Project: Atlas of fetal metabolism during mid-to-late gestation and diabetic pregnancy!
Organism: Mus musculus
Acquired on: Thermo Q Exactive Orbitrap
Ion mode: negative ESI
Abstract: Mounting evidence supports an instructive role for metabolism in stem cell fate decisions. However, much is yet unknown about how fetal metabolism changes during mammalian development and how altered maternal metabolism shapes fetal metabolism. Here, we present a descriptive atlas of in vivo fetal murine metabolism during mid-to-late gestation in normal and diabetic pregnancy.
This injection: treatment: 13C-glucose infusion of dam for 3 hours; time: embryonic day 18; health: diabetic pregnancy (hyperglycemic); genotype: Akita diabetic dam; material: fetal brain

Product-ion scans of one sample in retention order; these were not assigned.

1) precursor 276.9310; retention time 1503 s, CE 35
peaks <- data.frame(productMz = c(60.0297, 230.1678, 252.3179, 258.9202, 276.9315),
  intensity = c(2.1, 3.2, 2.8, 21.8, 100.0))

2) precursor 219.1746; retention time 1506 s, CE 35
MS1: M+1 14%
peaks <- data.frame(productMz = c(219.0850, 219.1174, 219.1309, 219.1746, 219.2090, 219.2517),
  intensity = c(1.2, 0.5, 1.1, 100.0, 1.4, 1.0))

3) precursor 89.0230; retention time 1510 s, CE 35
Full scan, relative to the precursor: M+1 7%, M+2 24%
peaks <- data.frame(productMz = c(59.0126, 73.0101, 87.0075, 89.0231),
  intensity = c(3.2, 6.6, 4.5, 100.0))

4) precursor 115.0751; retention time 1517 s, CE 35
peaks <- data.frame(productMz = c(59.0124, 63.9528, 68.9944, 71.0124, 71.0488, 115.0751),
  intensity = c(7.1, 6.5, 12.6, 100.0, 15.9, 51.7))

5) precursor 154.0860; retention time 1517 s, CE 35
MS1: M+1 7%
peaks <- data.frame(productMz = c(53.9389, 78.1125, 97.8857, 127.0746, 154.0860),
  intensity = c(5.5, 6.1, 6.2, 9.5, 100.0))

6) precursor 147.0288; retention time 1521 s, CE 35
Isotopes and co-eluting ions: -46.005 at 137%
peaks <- data.frame(productMz = c(65.0839, 67.9478, 84.1044, 94.9687, 147.0281),
  intensity = c(50.4, 57.7, 56.5, 69.7, 100.0))

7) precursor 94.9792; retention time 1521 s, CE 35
peaks <- data.frame(productMz = c(76.9686, 94.9792),
  intensity = c(100.0, 57.2))

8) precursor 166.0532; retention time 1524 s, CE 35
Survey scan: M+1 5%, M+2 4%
peaks <- data.frame(productMz = c(68.9943, 79.9559, 80.9637, 166.0531),
  intensity = c(5.8, 38.2, 3.1, 100.0))

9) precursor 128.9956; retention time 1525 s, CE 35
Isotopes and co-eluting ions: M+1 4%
peaks <- data.frame(productMz = c(58.9925, 68.9944, 85.0281, 86.0319, 126.1667, 128.9955),
  intensity = c(69.3, 72.3, 5.7, 2.4, 2.2, 100.0))

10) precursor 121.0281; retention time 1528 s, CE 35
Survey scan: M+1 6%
peaks <- data.frame(productMz = c(66.9145, 93.0331, 94.9917, 118.0644, 121.0282),
  intensity = c(8.6, 35.6, 26.4, 7.7, 100.0))

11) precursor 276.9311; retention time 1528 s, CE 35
peaks <- data.frame(productMz = c(61.0077, 79.9565, 134.1616, 148.9193, 214.9140, 222.8264, 240.9094, 258.9202, 276.9310),
  intensity = c(2.6, 2.8, 2.8, 3.0, 6.8, 2.8, 5.0, 28.3, 100.0))

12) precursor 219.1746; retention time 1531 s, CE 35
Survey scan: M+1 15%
peaks <- data.frame(productMz = c(219.0772, 219.1159, 219.1313, 219.1747, 219.2203, 219.2593),
  intensity = c(0.7, 0.9, 0.9, 100.0, 0.5, 1.3))

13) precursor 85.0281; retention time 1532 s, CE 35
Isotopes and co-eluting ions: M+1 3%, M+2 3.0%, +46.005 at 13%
peaks <- data.frame(productMz = c(65.5847, 85.0281),
  intensity = c(11.0, 100.0))

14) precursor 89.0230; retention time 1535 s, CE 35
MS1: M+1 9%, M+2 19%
peaks <- data.frame(productMz = c(62.9391, 64.9722, 71.0126, 73.0101, 87.0311, 89.0231),
  intensity = c(2.2, 2.8, 3.7, 3.4, 2.9, 100.0))

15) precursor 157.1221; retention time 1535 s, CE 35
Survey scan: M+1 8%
peaks <- data.frame(productMz = c(65.9990, 90.9698, 111.9660, 113.0596, 157.1223),
  intensity = c(2.6, 6.8, 3.2, 17.7, 100.0))

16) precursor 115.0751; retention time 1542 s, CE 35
peaks <- data.frame(productMz = c(68.9945, 71.0125, 71.0488, 115.0753),
  intensity = c(8.2, 100.0, 14.0, 56.2))

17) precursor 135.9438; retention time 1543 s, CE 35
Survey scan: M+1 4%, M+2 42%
peaks <- data.frame(productMz = c(94.9789, 109.9407, 135.9437),
  intensity = c(3.5, 100.0, 72.1))

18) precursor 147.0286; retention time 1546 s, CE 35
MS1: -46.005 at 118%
peaks <- data.frame(productMz = c(59.0122, 80.8886, 82.8777, 147.0279),
  intensity = c(50.8, 59.7, 52.6, 100.0))

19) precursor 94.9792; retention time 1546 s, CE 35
peaks <- data.frame(productMz = c(76.9686, 94.9792),
  intensity = c(100.0, 60.5))

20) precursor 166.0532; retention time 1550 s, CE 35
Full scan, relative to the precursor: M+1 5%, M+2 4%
peaks <- data.frame(productMz = c(68.9944, 79.9559, 80.9637, 122.9661, 166.0531),
  intensity = c(5.2, 34.8, 2.5, 1.1, 100.0))

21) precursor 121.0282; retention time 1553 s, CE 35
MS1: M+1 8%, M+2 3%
peaks <- data.frame(productMz = c(69.9638, 79.9560, 93.0332, 94.9915, 107.9330, 121.0282),
  intensity = c(10.8, 17.1, 48.3, 32.1, 12.1, 100.0))

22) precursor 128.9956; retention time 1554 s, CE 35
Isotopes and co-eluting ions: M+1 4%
peaks <- data.frame(productMz = c(58.9925, 68.9943, 85.0279, 128.9955),
  intensity = c(85.3, 71.2, 8.3, 100.0))

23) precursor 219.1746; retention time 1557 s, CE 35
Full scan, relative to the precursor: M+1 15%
peaks <- data.frame(productMz = c(219.0836, 219.1150, 219.1343, 219.1387, 219.1748, 219.2538),
  intensity = c(1.2, 0.8, 0.8, 1.0, 100.0, 1.1))

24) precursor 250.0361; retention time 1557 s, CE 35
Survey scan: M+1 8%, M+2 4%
peaks <- data.frame(productMz = c(79.9561, 166.0532),
  intensity = c(3.5, 100.0))

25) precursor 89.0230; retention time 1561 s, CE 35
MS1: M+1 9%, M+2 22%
peaks <- data.frame(productMz = c(56.8959, 67.0441, 71.0124, 73.0101, 89.0230),
  intensity = c(2.9, 2.6, 4.5, 5.4, 100.0))

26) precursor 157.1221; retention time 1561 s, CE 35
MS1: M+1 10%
peaks <- data.frame(productMz = c(81.9761, 84.9268, 90.9700, 113.0596, 157.1222),
  intensity = c(3.2, 3.1, 11.3, 17.3, 100.0))

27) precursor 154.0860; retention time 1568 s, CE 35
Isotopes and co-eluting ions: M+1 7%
peaks <- data.frame(productMz = c(67.9043, 83.0003, 127.0245, 154.0862),
  intensity = c(6.0, 6.1, 15.0, 100.0))

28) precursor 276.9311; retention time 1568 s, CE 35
peaks <- data.frame(productMz = c(103.9685, 181.9471, 214.9119, 240.9097, 258.9198, 276.9314),
  intensity = c(4.0, 3.7, 5.0, 6.0, 26.9, 100.0))

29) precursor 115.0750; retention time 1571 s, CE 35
peaks <- data.frame(productMz = c(68.9944, 71.0125, 71.0491, 94.9828, 115.0750),
  intensity = c(11.8, 100.0, 11.9, 5.7, 44.1))

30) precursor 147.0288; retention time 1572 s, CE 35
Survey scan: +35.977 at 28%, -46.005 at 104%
peaks <- data.frame(productMz = c(65.0576, 87.0071, 114.9941, 147.0282),
  intensity = c(31.4, 44.7, 34.0, 100.0))

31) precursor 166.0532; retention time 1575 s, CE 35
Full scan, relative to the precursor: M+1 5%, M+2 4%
peaks <- data.frame(productMz = c(68.9942, 79.9559, 80.9637, 122.9658, 166.0530),
  intensity = c(4.8, 35.8, 3.2, 1.2, 100.0))

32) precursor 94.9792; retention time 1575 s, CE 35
peaks <- data.frame(productMz = c(76.9686, 94.9792),
  intensity = c(100.0, 68.5))

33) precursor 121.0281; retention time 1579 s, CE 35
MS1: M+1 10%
peaks <- data.frame(productMz = c(50.0232, 79.9559, 93.0332, 94.9914, 121.0280),
  intensity = c(5.7, 9.4, 34.9, 20.4, 100.0))

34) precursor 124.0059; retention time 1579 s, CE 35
peaks <- data.frame(productMz = c(56.9944, 66.0122, 116.9173, 124.0060),
  intensity = c(62.3, 41.9, 54.9, 100.0))

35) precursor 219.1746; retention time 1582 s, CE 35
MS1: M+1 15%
peaks <- data.frame(productMz = c(219.0800, 219.1012, 219.1160, 219.1403, 219.1747, 219.2117, 219.2166, 219.2591),
  intensity = c(1.1, 0.5, 0.9, 0.7, 100.0, 0.8, 0.9, 1.3))

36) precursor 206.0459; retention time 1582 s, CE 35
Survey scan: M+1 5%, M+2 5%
peaks <- data.frame(productMz = c(79.9559, 166.0532),
  intensity = c(5.9, 100.0))

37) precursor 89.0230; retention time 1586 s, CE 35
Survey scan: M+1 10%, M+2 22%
peaks <- data.frame(productMz = c(71.0125, 73.0104, 89.0230),
  intensity = c(3.2, 3.8, 100.0))

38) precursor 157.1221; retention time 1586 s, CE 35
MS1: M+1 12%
peaks <- data.frame(productMz = c(54.9092, 90.9700, 113.0595, 114.0733, 157.1221),
  intensity = c(3.1, 14.6, 14.5, 3.2, 100.0))

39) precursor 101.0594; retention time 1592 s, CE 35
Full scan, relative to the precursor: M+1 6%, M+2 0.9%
peaks <- data.frame(productMz = c(54.0432, 57.0332, 59.0126, 59.0238, 60.0076, 62.0014),
  intensity = c(16.2, 87.5, 91.4, 27.1, 100.0, 15.2))

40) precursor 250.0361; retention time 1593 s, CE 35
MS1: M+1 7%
peaks <- data.frame(productMz = c(166.0531),
  intensity = c(100.0))

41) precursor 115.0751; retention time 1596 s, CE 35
peaks <- data.frame(productMz = c(53.9499, 59.0125, 61.9618, 68.9945, 71.0125, 71.0487, 98.0236, 115.0753),
  intensity = c(5.2, 7.4, 5.5, 12.3, 100.0, 10.4, 6.1, 50.0))

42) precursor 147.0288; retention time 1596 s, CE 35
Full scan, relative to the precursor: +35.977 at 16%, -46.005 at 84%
peaks <- data.frame(productMz = c(65.5521, 65.7178, 67.1207, 75.8016, 95.6403, 147.0281),
  intensity = c(36.2, 37.3, 38.9, 37.8, 45.1, 100.0))

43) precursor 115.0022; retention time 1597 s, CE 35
peaks <- data.frame(productMz = c(52.9995, 59.0124, 68.9943, 71.0125, 71.0490, 115.0030),
  intensity = c(6.1, 6.9, 9.2, 100.0, 19.8, 13.3))

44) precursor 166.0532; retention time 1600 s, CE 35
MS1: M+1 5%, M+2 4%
peaks <- data.frame(productMz = c(68.9944, 79.9559, 80.9638, 122.9659, 166.0531),
  intensity = c(4.5, 33.7, 3.1, 1.2, 100.0))

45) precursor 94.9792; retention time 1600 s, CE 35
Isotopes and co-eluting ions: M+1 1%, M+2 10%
peaks <- data.frame(productMz = c(76.9686, 94.9792),
  intensity = c(100.0, 70.8))

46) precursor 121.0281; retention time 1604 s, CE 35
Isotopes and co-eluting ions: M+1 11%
peaks <- data.frame(productMz = c(93.0333, 94.9916, 121.0282),
  intensity = c(27.7, 19.4, 100.0))

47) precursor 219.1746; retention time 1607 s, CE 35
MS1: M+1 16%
peaks <- data.frame(productMz = c(219.0790, 219.1149, 219.1305, 219.1748, 219.2095, 219.2590),
  intensity = c(0.7, 1.0, 1.2, 100.0, 1.0, 1.4))

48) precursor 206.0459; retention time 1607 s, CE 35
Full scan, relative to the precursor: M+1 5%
peaks <- data.frame(productMz = c(79.9561, 166.0532),
  intensity = c(6.6, 100.0))

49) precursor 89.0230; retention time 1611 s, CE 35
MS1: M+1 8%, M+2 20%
peaks <- data.frame(productMz = c(59.0122, 71.0127, 73.0100, 83.1068, 89.0231),
  intensity = c(3.3, 4.1, 8.9, 3.8, 100.0))

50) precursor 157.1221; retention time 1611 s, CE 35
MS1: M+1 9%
peaks <- data.frame(productMz = c(52.7157, 60.5184, 61.3547, 67.6375, 90.9703, 113.0599, 124.7946, 125.7062, 157.1221),
  intensity = c(3.5, 2.9, 3.8, 3.0, 10.5, 15.0, 3.5, 3.8, 100.0))

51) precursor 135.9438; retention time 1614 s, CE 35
peaks <- data.frame(productMz = c(109.9407, 135.9437),
  intensity = c(100.0, 75.5))

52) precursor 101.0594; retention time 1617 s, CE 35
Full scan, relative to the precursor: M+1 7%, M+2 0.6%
peaks <- data.frame(productMz = c(57.0334, 59.0125, 59.0239, 59.0491, 60.0077),
  intensity = c(87.7, 100.0, 33.1, 34.2, 87.6))

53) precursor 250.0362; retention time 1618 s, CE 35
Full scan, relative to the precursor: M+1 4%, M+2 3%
peaks <- data.frame(productMz = c(166.0531),
  intensity = c(100.0))

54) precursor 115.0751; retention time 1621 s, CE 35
peaks <- data.frame(productMz = c(68.9943, 71.0125, 71.0489, 115.0752),
  intensity = c(11.5, 100.0, 18.5, 58.3))

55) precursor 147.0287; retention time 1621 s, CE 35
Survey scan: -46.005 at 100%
peaks <- data.frame(productMz = c(52.0028, 59.0125, 61.9868, 82.9250, 87.0441, 126.9983, 147.0286),
  intensity = c(38.0, 73.5, 62.9, 47.3, 58.4, 52.8, 100.0))

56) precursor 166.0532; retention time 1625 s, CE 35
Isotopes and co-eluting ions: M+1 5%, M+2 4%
peaks <- data.frame(productMz = c(68.9943, 79.9559, 80.9638, 122.9662, 166.0531),
  intensity = c(4.7, 34.9, 3.2, 1.2, 100.0))

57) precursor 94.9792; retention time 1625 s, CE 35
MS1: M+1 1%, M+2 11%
peaks <- data.frame(productMz = c(76.9686, 94.9792),
  intensity = c(100.0, 73.9))

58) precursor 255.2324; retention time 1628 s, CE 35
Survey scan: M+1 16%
peaks <- data.frame(productMz = c(255.2325, 255.3342),
  intensity = c(100.0, 1.8))

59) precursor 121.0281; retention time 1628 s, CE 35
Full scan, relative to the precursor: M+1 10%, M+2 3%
peaks <- data.frame(productMz = c(51.9638, 93.0331, 94.9913, 121.0282),
  intensity = c(9.1, 25.8, 18.2, 100.0))

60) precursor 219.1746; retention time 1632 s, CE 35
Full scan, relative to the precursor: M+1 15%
peaks <- data.frame(productMz = c(219.0854, 219.1161, 219.1747, 219.2199, 219.2523),
  intensity = c(1.1, 0.8, 100.0, 0.6, 0.9))
